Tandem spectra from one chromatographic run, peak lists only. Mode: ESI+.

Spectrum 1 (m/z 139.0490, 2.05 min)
```text
65.038,1111
76.999,1134
83.051,1825
86.005,1498
93.034,2762
96.961,1256
97.969,1192
98.962,9999
98.985,1389
100.957,3310
102.014,8754
111.045,4728
121.028,1765
121.972,1111
```

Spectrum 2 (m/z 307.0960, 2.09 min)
```text
112.076,3752
139.040,9999
140.041,622
151.039,533
163.041,709
166.084,1575
169.051,475
181.052,1070
182.049,1235
214.076,2420
215.077,376
228.051,363
229.059,335
289.076,412
```

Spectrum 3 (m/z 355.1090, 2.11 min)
```text
112.076,9999
113.080,435
168.012,693
184.002,516
198.021,1036
212.002,1301
216.031,1758
230.046,2330
249.066,985
277.063,1482
295.074,1493
309.089,1789
315.970,323
327.105,361
```

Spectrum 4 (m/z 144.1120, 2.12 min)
```text
71.049,1570
84.045,2276
84.081,3095
99.044,317
112.076,9999
112.106,250
113.080,826
```

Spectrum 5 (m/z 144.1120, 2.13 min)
```text
71.049,1506
84.045,2228
84.081,2866
99.044,293
112.076,9999
113.079,840
```

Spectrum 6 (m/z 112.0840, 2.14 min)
```text
56.049,512
72.937,562
84.045,9999
84.082,986
85.049,619
```

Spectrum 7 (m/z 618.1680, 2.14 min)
```text
148.061,333
151.039,1560
153.020,383
163.040,1847
175.040,283
301.071,9999
302.073,1874
303.076,283
319.081,5639
320.084,884
321.060,831
471.092,7177
472.095,1925
473.099,335
```

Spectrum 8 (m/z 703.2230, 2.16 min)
```text
195.088,589
196.089,207
205.049,316
250.107,9999
251.110,1650
252.111,263
262.108,5283
263.110,823
400.138,2690
401.141,675
418.150,245
570.161,6371
571.162,2010
572.165,482
```

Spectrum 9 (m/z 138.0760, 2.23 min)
```text
69.045,1736
81.046,387
83.061,3092
93.034,235
97.041,231
98.963,1273
100.957,343
109.040,1027
110.072,9999
111.045,576
111.058,314
111.074,630
123.043,2230
```

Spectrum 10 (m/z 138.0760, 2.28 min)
```text
69.045,1274
83.062,3422
86.005,886
97.066,511
98.961,4361
98.985,619
100.958,1169
109.039,1067
110.072,9999
111.043,1122
111.053,702
121.029,1057
121.972,530
123.044,2642
```

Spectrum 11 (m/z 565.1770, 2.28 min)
```text
147.046,5092
325.036,3166
379.081,3723
391.080,2776
397.098,3318
409.094,9096
427.104,9999
428.104,3098
457.074,4780
481.119,6523
511.125,9091
512.127,4211
529.134,5517
547.145,4270
```

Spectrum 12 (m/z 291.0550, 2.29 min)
```text
73.028,3606
85.028,1736
97.030,3896
115.040,5864
123.045,1905
127.041,1937
131.049,1649
133.050,2793
139.041,9999
145.047,2355
147.044,2044
170.994,1623
202.122,1671
217.045,1947
```

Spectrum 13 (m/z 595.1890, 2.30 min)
```text
379.081,2199
409.091,2932
427.102,2946
439.103,2641
457.113,9999
458.116,2651
475.123,2912
481.113,2495
499.124,2331
511.124,2527
523.123,2229
541.134,2873
559.144,3432
577.156,3059
```

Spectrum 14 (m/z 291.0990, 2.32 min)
```text
115.037,836
123.045,3996
139.041,9999
147.046,1467
151.040,885
165.057,1567
203.077,829
207.065,710
212.937,914
217.053,1126
231.065,1888
231.076,786
233.044,923
277.068,1224
```

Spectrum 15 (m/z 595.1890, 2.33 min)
```text
379.080,2629
409.093,2531
427.101,3515
439.102,3081
457.112,9999
458.114,3054
475.122,2903
481.113,2622
499.125,2300
511.123,2103
523.125,1887
541.134,3091
559.146,3525
577.154,3291
```

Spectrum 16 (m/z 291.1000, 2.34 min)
```text
123.045,3571
139.040,9999
140.042,751
147.045,1590
151.040,446
163.039,496
165.043,399
165.055,2026
169.050,368
207.067,1335
231.067,979
249.076,490
259.060,342
277.071,702
```

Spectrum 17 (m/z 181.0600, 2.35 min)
```text
95.975,617
97.969,9999
98.961,1774
98.970,663
100.933,565
101.953,506
113.964,1008
135.045,1149
139.002,972
140.966,724
141.960,3498
154.067,433
161.059,410
163.040,805
```

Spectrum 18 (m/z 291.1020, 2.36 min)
```text
123.045,4555
124.048,377
139.040,9999
139.074,484
140.043,791
147.045,1666
151.040,303
161.061,239
165.056,2131
169.051,263
179.071,242
207.066,1490
249.077,264
273.076,274
```

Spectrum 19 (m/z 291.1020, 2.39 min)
```text
123.045,4492
124.048,374
139.040,9999
139.074,412
140.043,823
147.045,1637
151.040,313
161.060,240
163.040,268
165.056,2099
169.050,273
207.066,1477
249.075,255
273.076,271
```

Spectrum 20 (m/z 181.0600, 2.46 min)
```text
56.941,477
97.970,9999
98.962,1533
98.975,539
100.932,1153
100.958,688
113.965,431
139.002,621
139.040,1135
141.959,3835
155.050,379
163.043,984
165.018,1644
181.064,1162
```

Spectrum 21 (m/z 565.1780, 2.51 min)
```text
379.081,4909
397.092,5937
409.092,6899
427.103,8315
445.111,6044
451.102,4040
457.112,6074
469.113,6821
481.113,5732
493.113,4648
499.124,5986
511.124,9203
529.134,9999
547.145,8832
```

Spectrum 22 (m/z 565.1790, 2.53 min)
```text
379.081,2402
391.081,1753
409.092,6708
410.095,1655
427.102,9999
428.106,2402
481.113,3103
493.113,1426
499.124,3022
511.124,6767
512.126,2031
529.135,5024
530.137,1484
547.145,3396
```

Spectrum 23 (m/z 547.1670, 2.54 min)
```text
379.079,3816
391.080,2472
397.090,1546
409.091,6083
427.102,9999
428.107,2401
481.113,5820
482.112,1248
493.113,1990
499.121,3842
511.123,8866
512.127,2690
529.135,5927
530.136,1955
```

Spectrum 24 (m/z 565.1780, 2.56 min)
```text
379.080,2954
391.080,2013
409.091,7304
427.102,9999
428.106,2624
445.107,1954
457.110,1914
481.112,3672
493.111,1943
499.123,3632
511.123,7372
512.127,2358
529.133,5942
547.143,3657
```

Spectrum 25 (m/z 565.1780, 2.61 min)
```text
379.081,6440
397.091,8017
409.092,7714
427.102,7035
445.111,7865
451.102,4653
457.113,9882
469.113,8144
481.112,6542
493.113,5478
499.123,6679
511.123,9042
529.134,9999
547.145,9872
```

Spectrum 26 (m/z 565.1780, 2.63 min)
```text
379.083,5351
397.092,5810
409.091,7050
427.104,8207
445.110,6581
451.103,4355
457.112,7074
469.113,7240
481.114,5234
493.115,4160
499.122,5883
511.125,8808
529.134,9999
547.144,7680
```

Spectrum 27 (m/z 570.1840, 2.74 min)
```text
139.040,496
153.021,241
205.051,875
206.050,295
217.049,306
238.108,258
250.108,9999
251.110,1504
262.107,6196
263.108,699
327.086,263
355.078,207
400.140,2435
401.142,595
```

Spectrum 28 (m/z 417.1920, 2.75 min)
```text
139.040,3230
153.018,1253
205.048,1865
219.031,2526
250.108,9999
251.112,2097
252.102,1398
261.034,1563
285.073,1751
339.086,2672
351.089,1700
355.086,1519
399.106,1637
400.140,1760
```

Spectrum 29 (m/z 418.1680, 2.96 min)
```text
139.040,607
153.019,701
177.055,649
205.050,2270
231.065,336
249.075,431
250.108,9999
251.111,1622
262.107,1230
274.109,404
327.086,807
355.081,570
400.139,1444
401.142,447
```

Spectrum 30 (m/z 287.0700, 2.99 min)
```text
121.029,3937
123.044,1110
127.040,427
139.039,9999
140.043,548
151.040,891
153.018,4468
163.042,2174
164.046,434
165.053,465
168.918,568
205.050,1292
206.939,572
231.064,551
```

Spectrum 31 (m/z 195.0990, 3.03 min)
```text
72.937,838
107.086,1507
110.072,825
113.965,3272
121.102,496
133.101,1453
135.044,396
135.117,2204
138.066,9999
139.069,821
161.096,1072
177.164,906
179.106,4617
180.110,580
```

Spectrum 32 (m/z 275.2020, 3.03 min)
```text
114.104,1730
128.118,1889
129.102,3543
131.049,4333
139.039,4621
165.940,1828
195.937,2267
201.138,5108
202.123,9999
202.143,1393
203.124,1663
219.147,3990
244.143,3875
258.162,4628
```

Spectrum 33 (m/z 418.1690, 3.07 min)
```text
139.040,2457
205.049,2551
217.050,1343
229.050,1428
250.107,9999
251.109,1140
262.107,6113
263.110,779
274.108,2289
327.087,3484
328.091,962
355.082,2129
400.139,5888
401.143,1535
```

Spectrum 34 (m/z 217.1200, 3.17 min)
```text
83.050,835
89.024,215
89.060,444
101.060,944
111.045,5082
112.048,373
127.076,505
129.056,405
155.071,9999
156.074,882
173.082,6430
174.085,632
199.097,657
```

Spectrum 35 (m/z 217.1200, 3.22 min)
```text
83.048,202
111.045,1262
134.957,832
136.930,219
155.071,2263
158.059,714
162.061,236
173.081,1805
177.091,9999
186.056,219
189.091,219
199.098,210
```

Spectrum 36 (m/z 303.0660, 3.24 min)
```text
139.039,9999
151.073,1440
153.019,1173
163.041,1558
163.073,9387
164.078,2157
181.045,1121
181.085,4777
181.094,1449
225.109,1383
229.050,2644
247.057,2845
257.050,2052
261.074,1593
```

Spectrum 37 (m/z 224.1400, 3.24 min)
```text
60.082,459
79.053,765
93.070,3117
94.074,515
97.967,1437
101.952,1159
119.053,525
121.066,3001
141.962,626
163.073,4295
165.055,9999
165.087,831
166.060,758
186.071,485
```

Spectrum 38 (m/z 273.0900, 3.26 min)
```text
107.050,3293
123.044,8734
139.038,9999
147.044,2397
149.059,3325
149.946,1212
150.953,3112
153.020,2795
165.940,2944
175.106,1402
179.938,2805
191.070,1722
193.929,1741
195.939,7245
```

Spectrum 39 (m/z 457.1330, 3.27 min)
```text
123.045,9999
124.047,1161
139.040,8017
140.043,701
151.039,1462
153.020,536
161.096,489
163.039,301
167.035,4431
168.036,463
263.134,338
273.078,995
291.090,351
424.139,399
```

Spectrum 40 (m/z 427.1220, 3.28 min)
```text
107.050,9999
108.053,865
139.040,7602
140.044,618
149.062,707
151.041,524
153.019,3029
154.022,222
257.081,1128
258.085,253
275.092,1991
276.093,312
```

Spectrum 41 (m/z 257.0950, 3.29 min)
```text
107.049,2990
136.931,1450
149.030,276
150.034,243
178.060,865
178.949,217
179.059,933
180.058,273
216.980,217
219.100,9999
219.138,239
220.103,1084
231.066,442
255.071,302
```

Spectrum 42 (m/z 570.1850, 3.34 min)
```text
139.040,774
189.055,302
205.050,259
217.050,758
238.107,1474
250.108,1332
251.112,275
262.108,9999
263.111,1476
327.086,1207
355.082,2614
356.085,681
400.139,5390
401.142,1490
```

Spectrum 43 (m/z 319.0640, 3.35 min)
```text
137.063,3042
139.037,3176
151.040,1895
153.019,2639
161.061,2140
163.072,3066
173.022,1924
190.972,3086
193.020,3413
225.102,2003
234.000,2030
241.081,1994
263.061,9999
279.028,5704
```

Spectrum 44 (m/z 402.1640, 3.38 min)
```text
139.041,3291
205.050,4299
250.107,7778
283.057,3215
313.070,3420
335.002,9350
337.071,6220
358.144,9999
360.997,3513
367.083,5161
368.086,2815
372.079,3520
384.142,2905
385.094,2612
```

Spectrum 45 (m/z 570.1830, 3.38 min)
```text
139.039,876
153.015,483
205.050,1277
217.051,858
238.107,953
250.108,9999
251.112,1232
262.108,6952
263.111,1371
327.094,542
355.082,1023
400.140,4304
401.135,1454
505.123,640
```

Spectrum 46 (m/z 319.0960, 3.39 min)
```text
119.050,207
123.041,357
123.050,500
147.045,1716
148.051,236
163.042,280
165.055,1451
167.034,9999
168.037,881
179.036,350
181.084,297
197.046,323
209.047,325
301.074,275
```

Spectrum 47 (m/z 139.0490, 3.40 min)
```text
65.039,1727
85.011,1033
93.034,1386
98.962,9999
98.984,3907
100.957,4756
102.012,6429
108.046,1497
110.073,1146
111.045,2438
112.022,1026
113.008,1348
115.056,934
121.029,3127
```

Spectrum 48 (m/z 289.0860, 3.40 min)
```text
111.008,830
123.045,1254
139.040,9999
140.044,1109
151.074,818
153.020,565
163.038,2895
165.056,1069
165.087,670
179.073,1016
205.052,1078
247.056,803
249.050,790
251.048,803
```

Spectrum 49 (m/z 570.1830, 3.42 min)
```text
177.054,230
205.050,1170
217.050,275
238.108,319
250.108,9999
250.153,263
251.111,1628
262.108,5932
263.111,940
327.087,256
355.082,338
400.139,1832
401.143,430
```

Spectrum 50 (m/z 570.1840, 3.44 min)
```text
177.054,252
205.050,1103
238.106,326
250.108,9999
251.111,1354
262.108,6161
263.111,1019
327.083,318
355.081,438
400.139,1836
401.142,485
```

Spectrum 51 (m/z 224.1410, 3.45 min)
```text
58.066,580
79.055,654
93.071,4260
97.970,1177
101.951,662
119.049,586
121.066,2921
137.965,303
141.957,571
163.070,305
165.055,9999
166.057,689
182.962,348
209.064,287
```

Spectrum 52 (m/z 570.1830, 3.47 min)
```text
139.040,739
189.054,263
205.050,282
217.050,842
238.107,1531
250.108,1719
251.114,332
262.108,9999
263.111,1367
327.087,1136
355.082,2776
356.087,496
400.139,4873
401.143,1482
```

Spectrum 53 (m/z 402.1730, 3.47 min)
```text
123.044,1943
177.053,1017
205.050,3183
217.050,1632
229.047,1922
250.107,9999
251.110,1515
262.107,8720
263.111,1972
274.105,3420
311.092,3310
339.086,1922
384.144,6811
385.146,1614
```

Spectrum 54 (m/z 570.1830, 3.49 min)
```text
139.040,795
189.055,233
217.049,774
238.108,1671
239.110,229
250.108,1171
262.107,9999
263.111,1406
327.087,1231
337.072,319
355.081,2793
356.084,521
400.139,5073
401.142,1418
```

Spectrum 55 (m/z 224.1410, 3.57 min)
```text
58.065,265
79.054,551
93.070,2868
94.072,269
97.970,862
101.951,1324
113.963,256
119.054,360
121.066,2728
122.072,298
141.958,770
163.074,432
165.056,9999
166.059,1270
```

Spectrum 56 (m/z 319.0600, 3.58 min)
```text
139.039,1089
151.040,3044
163.073,1682
165.059,1871
167.037,9999
174.022,1224
181.080,1476
197.041,1224
208.975,1383
217.053,1716
225.109,1863
243.072,1120
257.085,1674
301.064,1292
```

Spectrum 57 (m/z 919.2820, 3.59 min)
```text
85.029,581
127.041,428
145.050,2136
147.045,4768
148.048,371
163.062,1139
179.057,377
291.086,1434
303.050,5097
304.055,983
309.097,9999
310.100,1421
310.113,489
455.158,634
```

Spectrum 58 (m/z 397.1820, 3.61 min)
```text
137.060,5385
151.075,1018
213.092,1205
243.102,2371
273.112,9999
274.116,1921
335.128,970
336.131,789
349.144,962
351.122,3082
352.126,876
354.147,4185
355.148,1146
379.156,2929
```

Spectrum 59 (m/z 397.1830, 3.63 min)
```text
137.061,4424
151.077,1621
191.074,884
243.101,3399
273.113,9999
274.115,2830
308.105,1288
317.120,849
335.124,1110
349.147,933
351.123,3452
354.145,4625
355.150,2058
379.154,2705
```

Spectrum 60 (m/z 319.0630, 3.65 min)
```text
151.074,3482
153.016,3380
163.036,6850
163.074,7065
174.004,3755
175.045,6445
225.110,6520
235.158,4436
247.060,4813
259.081,9999
259.192,3380
259.983,3414
260.078,4436
305.150,5430
```

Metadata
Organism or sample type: Camellia sinensis
Sample: material: green tea
Dataset: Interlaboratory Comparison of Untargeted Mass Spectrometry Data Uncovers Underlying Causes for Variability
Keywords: natural products, green tea, comparison
Repository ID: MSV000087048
